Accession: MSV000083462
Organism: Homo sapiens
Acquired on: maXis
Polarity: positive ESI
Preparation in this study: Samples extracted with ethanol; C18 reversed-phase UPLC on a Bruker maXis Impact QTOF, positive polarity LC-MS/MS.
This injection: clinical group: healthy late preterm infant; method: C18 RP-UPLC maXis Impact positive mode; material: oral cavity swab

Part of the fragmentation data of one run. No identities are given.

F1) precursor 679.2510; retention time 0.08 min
Product m/z  I
337.105      53
338.109      11
365.136      100
366.140      22
367.139      2

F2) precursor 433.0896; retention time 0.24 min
Product m/z  I
104.993      3
127.039      3
135.003      3
185.043      33
195.013      2
203.053      81
204.054      9
247.052      2
267.049      3
365.106      100
366.111      15
367.114      4

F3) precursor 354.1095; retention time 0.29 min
Product m/z  I
85.029       10
97.029       6
127.040      15
143.020      18
145.049      9
155.021      10
161.030      26
173.029      19
174.043      8
185.030      23
197.028      6
203.040      30
215.040      14
227.038      8
233.051      6
245.051      100
246.054      16
247.049      15
257.051      9
263.060      17
265.061      8
275.062      11

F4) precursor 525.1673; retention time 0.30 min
Product m/z  I
85.029       22
97.028       11
127.039      49
145.050      52
163.061      12
183.051      36
192.056      24
203.041      32
233.051      11
245.051      100
246.052      18
247.046      13
263.062      50
264.066      16
273.083      40
275.062      26
293.072      11
305.072      10
365.099      65
366.097      15
367.093      12
425.115      19

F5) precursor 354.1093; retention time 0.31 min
Product m/z  I
85.030       11
97.029       12
127.040      19
143.019      28
145.050      10
155.020      16
161.030      37
173.030      33
185.030      26
197.032      11
203.041      40
204.044      7
215.041      7
227.040      6
233.050      7
245.052      100
246.052      20
247.050      12
257.052      10
263.062      32
275.063      12
293.073      7

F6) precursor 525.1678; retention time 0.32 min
Product m/z  I
85.029       18
127.039      77
145.050      47
174.043      14
183.050      41
184.071      11
192.055      34
203.041      26
233.053      12
245.051      100
246.054      28
247.046      23
263.062      69
264.071      20
265.057      12
273.083      42
275.062      23
293.074      26
337.106      14
365.095      73
366.099      20
425.111      17

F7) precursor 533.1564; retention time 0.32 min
Product m/z  I
85.029       8
127.038      16
145.050      14
155.029      8
182.034      13
191.040      72
200.045      100
209.050      36
219.018      14
249.027      8
261.030      17
263.057      6
272.066      30
279.040      35
281.071      88
282.076      8
291.038      12
321.050      8
362.098      19
381.070      8
399.083      14
441.095      12

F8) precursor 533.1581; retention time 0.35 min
Product m/z  I
85.028       10
127.040      11
145.051      14
182.034      16
191.040      62
200.045      100
209.052      27
219.019      13
249.030      8
261.029      15
272.067      27
279.039      23
281.073      82
282.075      6
291.036      8
297.050      6
321.048      10
337.108      7
362.099      20
381.076      6
399.083      14
441.095      11

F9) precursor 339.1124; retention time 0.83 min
Product m/z  I
105.034      43
149.061      4
163.078      29
209.079      5
215.063      5
337.107      100

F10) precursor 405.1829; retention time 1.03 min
Product m/z  I
105.035      8
143.106      3
149.061      9
155.040      2
181.054      7
199.066      39
200.066      4
215.041      3
217.077      100
218.078      8
227.061      8
235.088      28
236.088      4
243.090      4
245.071      64
246.076      7
263.083      43
264.083      3
283.030      3
286.099      2
341.169      2
359.173      3

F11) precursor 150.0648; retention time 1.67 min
Product m/z  I
77.039       21
78.045       4
95.051       24
105.037      100
106.041      5
109.054      5

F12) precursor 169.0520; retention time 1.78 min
Product m/z  I
68.999       11
81.035       6
84.960       5
85.030       2
96.023       2
98.039       3
109.066      2
111.009      100
111.047      3
112.013      8
116.968      2
124.019      4
126.033      31
127.037      5
141.057      32
142.060      5
154.029      2

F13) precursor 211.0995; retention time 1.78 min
Product m/z  I
77.039       6
84.963       4
95.051       13
105.036      100
106.039      7
149.061      47
197.012      4

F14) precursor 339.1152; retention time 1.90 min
Product m/z  I
105.036      54
163.078      28
215.017      6
235.049      5
261.030      7
337.111      100
339.116      5

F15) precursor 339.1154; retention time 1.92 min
Product m/z  I
105.035      50
163.079      21
191.018      5
235.051      5
261.034      8
337.109      100
339.120      5

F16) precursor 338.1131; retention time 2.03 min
Product m/z  I
105.035      46
167.026      12
215.025      24
217.041      20
235.052      16
285.069      18
338.112      100

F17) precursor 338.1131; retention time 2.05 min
Product m/z  I
105.035      33
197.014      19
215.023      29
217.043      16
338.113      100

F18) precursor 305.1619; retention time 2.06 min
Product m/z  I
94.044       2
105.037      3
119.053      2
122.038      5
137.062      70
138.066      8
139.069      2
153.074      2
160.994      2
181.069      5
197.019      2
213.094      3
215.028      4
241.092      2
305.163      100

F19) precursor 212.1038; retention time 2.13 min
Product m/z  I
77.039       12
95.052       19
105.036      100
106.041      11
149.062      43
150.068      11
163.035      5

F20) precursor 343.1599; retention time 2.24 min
Product m/z  I
105.036      100
106.040      8
107.042      2
125.061      7
139.040      3
149.062      4
153.057      32
154.065      17
163.078      97
164.080      10
169.050      2
170.058      3
181.051      5
185.083      38
233.083      3

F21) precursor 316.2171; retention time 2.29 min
Product m/z  I
81.072       3
84.082       2
102.093      36
105.036      39
106.039      4
115.041      4
123.119      11
128.109      3
149.063      100
150.066      10
316.217      6

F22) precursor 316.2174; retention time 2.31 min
Product m/z  I
81.072       3
84.083       2
102.093      38
105.036      39
106.039      3
115.041      5
123.119      13
128.110      3
149.063      100
150.066      9
316.218      7

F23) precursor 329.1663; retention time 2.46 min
Product m/z  I
105.035      29
107.051      23
108.054      3
149.063      100
149.099      5
150.069      2
173.063      5

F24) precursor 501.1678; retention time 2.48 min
Product m/z  I
105.037      1
141.057      1
153.057      3
154.064      1
169.053      1
170.060      1
177.009      1
185.085      13
186.088      1
187.089      1
206.058      1
219.019      1
259.070      2
268.073      1
313.065      1
317.087      2
318.093      1
403.103      1
411.136      1
486.134      1
498.163      1
501.167      100

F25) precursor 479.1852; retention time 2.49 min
Product m/z  I
153.058      23
167.074      59
170.061      18
178.065      19
181.090      15
182.060      17
184.077      19
185.084      94
194.061      73
195.067      22
197.085      93
198.089      14
209.085      100
210.090      18
221.086      18
223.100      15
227.096      66
235.102      15
251.098      27
251.130      53
263.095      39
281.108      27

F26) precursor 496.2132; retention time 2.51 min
Product m/z  I
97.032       5
115.042      3
125.062      4
133.052      4
153.058      22
154.064      7
158.999      3
167.074      3
170.060      6
185.085      100
186.089      10
194.063      4
197.084      7
209.085      10
227.097      10
251.096      4
251.130      5
259.072      3
263.097      4
268.075      6
281.108      4
403.104      6

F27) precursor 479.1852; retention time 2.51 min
Product m/z  I
153.059      23
167.074      44
170.060      14
178.065      17
181.091      11
182.060      16
185.084      81
194.061      71
195.068      25
197.085      82
198.091      9
209.085      100
210.089      11
221.086      15
223.101      13
227.096      58
228.099      10
235.101      17
251.098      33
251.130      73
263.097      34
281.108      29

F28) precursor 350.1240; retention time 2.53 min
Product m/z  I
106.068      100
114.003      22
114.039      8
118.067      21
121.014      7
125.063      8
137.074      6
146.064      11
147.028      6
153.057      20
154.064      13
155.068      5
160.046      37
162.041      7
164.056      18
165.069      13
174.059      25
175.062      4
185.086      22
186.088      15
192.052      22
259.094      4

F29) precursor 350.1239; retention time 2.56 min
Product m/z  I
79.056       4
91.056       3
106.067      100
107.071      7
114.003      22
114.039      15
118.067      17
121.013      6
137.045      4
137.074      5
146.063      13
147.029      5
160.046      35
161.048      3
162.041      5
164.056      20
165.069      11
174.059      22
192.052      24
193.062      4
211.076      3
259.094      3

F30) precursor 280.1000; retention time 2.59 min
Product m/z  I
92.052       38
93.056       4
95.062       4
108.047      63
109.050      4
110.063      6
120.059      3
122.074      8
123.081      4
124.090      100
125.075      4
125.092      8
156.015      49
157.018      4
158.011      2
186.037      14
204.048      63
205.050      6
206.046      3
213.118      20
214.121      3
280.100      3

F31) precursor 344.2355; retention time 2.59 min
Product m/z  I
77.040       2
87.046       6
89.062       46
105.036      100
106.038      6
123.047      5
133.089      44
134.094      3
139.044      2
149.065      2
154.066      4
163.079      84
164.083      11
165.090      2
177.116      10
185.084      6
195.127      3
327.206      7

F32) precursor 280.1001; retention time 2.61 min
Product m/z  I
92.052       36
93.057       4
95.063       4
107.063      3
108.047      60
109.050      4
110.062      6
120.058      2
122.074      8
123.081      3
124.090      100
125.075      4
125.092      8
156.015      46
157.018      4
186.037      14
204.048      58
205.051      5
206.045      3
213.118      19
214.121      3
280.100      3

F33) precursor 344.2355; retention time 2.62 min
Product m/z  I
89.062       54
90.065       2
105.036      100
106.039      8
130.089      3
133.089      39
134.093      2
149.061      3
153.060      6
163.080      91
164.082      9
165.087      2
177.117      14
185.085      4
201.049      2
261.068      3
327.210      4

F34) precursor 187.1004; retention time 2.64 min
Product m/z  I
67.057       11
77.042       5
79.041       4
79.056       25
81.035       4
81.073       27
90.951       3
93.073       8
95.052       7
95.088       100
97.067       3
99.082       3
105.050      13
105.072      26
106.078      5
107.089      4
109.064      5
123.083      62
124.085      6
125.067      4
136.953      5

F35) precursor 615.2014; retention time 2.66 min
Product m/z  I
301.079      13
337.112      100
338.116      21
339.118      3

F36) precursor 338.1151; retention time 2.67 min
Product m/z  I
98.980       25
105.037      47
136.082      25
149.062      34
215.024      33
217.089      31
261.070      35
338.117      100

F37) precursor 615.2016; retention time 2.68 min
Product m/z  I
299.155      3
301.080      15
337.111      100
338.116      20
339.120      3

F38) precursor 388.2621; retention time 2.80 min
Product m/z  I
87.046       7
89.062       98
105.040      4
113.065      5
121.067      4
133.088      100
134.091      8
174.116      14
177.116      30
181.055      6
197.015      5
207.142      4
209.161      4
371.238      22

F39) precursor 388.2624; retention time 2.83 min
Product m/z  I
87.046       5
89.062       100
90.064       5
105.035      4
107.072      4
133.089      80
137.063      3
139.040      2
149.063      4
174.116      3
177.116      17
178.120      4
197.016      3
221.144      5
233.080      2
267.105      2
327.206      4
328.208      2
371.236      9

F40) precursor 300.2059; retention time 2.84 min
Product m/z  I
81.074       10
84.083       20
85.068       9
99.047       17
102.093      20
115.042      12
115.070      7
123.121      40
126.057      18
143.098      100
144.069      10
145.053      58
156.107      11
159.069      50
162.081      5
202.113      85
203.117      9
216.128      62
217.132      6
227.145      24
242.146      5
245.155      43

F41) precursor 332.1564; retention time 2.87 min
Product m/z  I
105.036      25
106.040      3
116.109      13
123.120      4
142.126      2
149.063      100
150.066      7
330.234      2

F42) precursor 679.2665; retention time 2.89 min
Product m/z  I
337.112      54
338.114      12
339.120      2
365.144      100
366.148      20
367.152      4

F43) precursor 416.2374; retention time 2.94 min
Product m/z  I
81.073       4
84.082       3
99.046       5
102.095      6
115.042      9
123.120      25
124.124      3
145.053      8
159.069      35
160.072      3
176.095      3
202.112      27
203.113      4
216.128      100
217.132      11
242.144      7
416.237      18

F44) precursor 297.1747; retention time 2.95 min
Product m/z  I
81.073       14
84.083       20
95.087       9
99.047       22
102.094      100
115.042      13
123.120      55
137.064      11
145.053      38
149.063      31
157.068      15
159.070      21
193.140      15
197.020      11
202.112      77
203.075      10
215.029      19
216.128      44
225.095      11
279.174      8
295.160      12
297.173      17

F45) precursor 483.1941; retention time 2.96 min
Product m/z  I
105.036      6
107.052      4
137.063      34
223.108      4
231.059      4
239.128      4
249.079      4
253.091      6
265.095      12
266.093      6
267.061      6
267.159      5
271.111      5
277.096      4
285.115      8
297.088      6
297.119      14
315.118      4
481.252      6
483.195      100

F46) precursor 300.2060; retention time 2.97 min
Product m/z  I
81.072       19
84.083       16
95.088       6
99.046       13
102.094      100
103.096      6
115.042      17
123.120      54
124.121      5
128.109      8
145.053      46
159.069      26
160.073      4
193.144      11
202.112      99
203.116      10
213.047      7
216.129      39
217.132      4
228.129      6
231.059      23
249.069      11

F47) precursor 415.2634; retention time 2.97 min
Product m/z  I
81.071       4
84.084       6
89.062       26
99.045       3
102.094      5
115.041      7
123.120      21
133.089      24
145.053      34
149.064      3
159.069      11
162.078      3
177.117      6
202.112      100
203.116      9
216.128      27
228.128      5
239.072      3
239.130      11
240.132      3
249.070      5
413.221      3

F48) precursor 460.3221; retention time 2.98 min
Product m/z  I
89.063       6
133.089      7
149.064      4
211.064      4
213.048      11
229.082      14
231.059      37
233.087      3
247.030      5
247.090      35
248.093      5
249.071      46
250.070      4
261.109      3
283.155      5
287.088      39
288.089      5
289.092      3
305.097      100
306.100      8
440.190      3
458.197      6

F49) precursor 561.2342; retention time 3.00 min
Product m/z  I
213.048      11
231.059      39
232.063      4
249.070      83
250.074      8
267.082      3
337.112      7
387.141      100
388.145      18
389.147      3
405.152      4

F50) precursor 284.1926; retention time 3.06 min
Product m/z  I
95.053       9
99.048       10
105.038      6
109.068      8
119.092      6
123.121      12
135.086      5
145.053      24
151.044      5
162.083      6
181.059      7
190.063      5
191.110      5
199.069      46
202.112      30
215.029      7
217.080      100
218.085      9
228.130      5
231.059      5
235.091      76
265.148      33

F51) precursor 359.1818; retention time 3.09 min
Product m/z  I
105.036      83
106.040      5
137.063      10
151.079      5
161.102      4
163.080      100
164.082      16
167.074      5
181.059      5
185.053      4
189.096      4
197.055      4
199.070      20
215.066      17
217.080      52
218.082      4
233.075      31
234.079      6
235.091      66
236.093      7
249.117      4
253.099      5

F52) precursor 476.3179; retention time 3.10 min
Product m/z  I
87.047       6
89.062       97
90.066       4
107.073      3
131.073      3
133.089      100
134.093      7
159.073      3
177.117      34
178.122      4
216.129      11
217.131      3
221.144      7
233.080      2
249.116      6
260.119      4
265.148      4
267.162      4
283.185      2
415.263      3
459.296      13
460.289      2

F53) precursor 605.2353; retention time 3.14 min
Product m/z  I
163.080      5
167.074      20
189.057      3
193.093      3
249.119      18
250.121      8
251.127      5
261.120      2
289.155      2
291.126      13
293.142      6
321.138      3
323.151      3
337.114      9
355.163      5
365.145      22
366.150      3
405.202      3
444.182      4
445.195      25
446.194      6
605.236      100

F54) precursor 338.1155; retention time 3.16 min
Product m/z  I
105.037      64
147.047      32
167.073      33
199.088      25
232.076      46
234.091      42
249.116      26
338.115      100

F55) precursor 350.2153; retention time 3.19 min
Product m/z  I
81.072       5
84.084       9
99.046       17
102.094      11
105.037      6
115.042      10
123.120      34
125.062      10
140.148      6
143.098      38
145.053      48
146.058      6
153.059      9
159.069      27
160.071      5
202.113      100
203.115      8
215.027      5
216.129      42
217.133      6
228.127      6
245.152      5

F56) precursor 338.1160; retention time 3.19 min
Product m/z  I
123.118      27
167.110      28
181.054      34
197.018      41
202.112      30
208.102      27
215.061      31
235.096      30
249.116      41
338.119      100

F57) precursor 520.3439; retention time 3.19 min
Product m/z  I
87.046       5
89.062       72
90.066       2
131.073      3
133.089      100
134.092      8
175.101      3
177.116      37
178.121      5
219.106      4
221.144      6
265.169      3
337.113      3
415.266      2
459.286      4
503.319      13
504.319      5
520.344      2

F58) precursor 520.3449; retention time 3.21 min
Product m/z  I
87.047       7
89.062       87
90.065       5
91.067       2
107.074      2
131.073      3
133.089      100
134.093      7
175.100      3
177.117      38
178.122      3
181.054      3
219.110      2
221.144      4
265.147      2
265.171      2
295.161      2
337.114      7
503.318      15
504.321      5

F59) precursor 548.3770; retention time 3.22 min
Product m/z  I
89.064       3
133.087      10
177.118      5
181.051      5
233.083      17
234.086      2
265.148      5
289.148      2
291.126      3
293.148      3
307.156      8
321.134      2
323.152      9
337.056      2
337.114      100
338.115      18
365.146      4
503.321      4
504.323      2
548.374      3

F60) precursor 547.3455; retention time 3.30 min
Product m/z  I
87.048       8
89.062       95
90.066       4
131.075      5
133.089      100
134.092      4
149.061      3
151.042      5
177.117      34
178.120      3
181.052      8
202.117      3
221.144      4
233.084      8
249.118      7
267.164      3
285.136      9
307.158      6
319.114      7
337.113      76
338.118      25
339.115      3

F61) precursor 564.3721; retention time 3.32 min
Product m/z  I
87.047       6
89.062       66
133.089      100
134.093      12
177.116      37
181.052      9
221.144      9
245.075      5
249.118      44
261.051      5
263.087      9
267.163      20
281.142      5
301.100      10
307.161      10
319.114      21
321.140      11
323.154      12
337.112      20
365.145      10
547.344      16
548.344      6

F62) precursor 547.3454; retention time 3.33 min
Product m/z  I
89.063       8
133.089      20
151.046      7
167.075      6
181.054      12
227.063      7
233.083      15
245.075      5
249.119      6
263.089      15
267.163      57
285.139      11
286.138      5
301.104      17
305.138      6
307.160      31
308.156      5
319.114      34
320.116      6
337.113      100
338.115      21
545.280      11

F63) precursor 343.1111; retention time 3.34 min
Product m/z  I
85.030       3
95.051       3
97.032       2
105.036      100
106.038      7
123.084      2
125.065      2
137.062      7
140.049      6
149.065      3
153.059      8
155.075      3
163.080      82
164.084      9
171.070      5
177.095      4
181.054      82
182.057      7
199.065      3
222.037      2
299.102      6
341.205      4
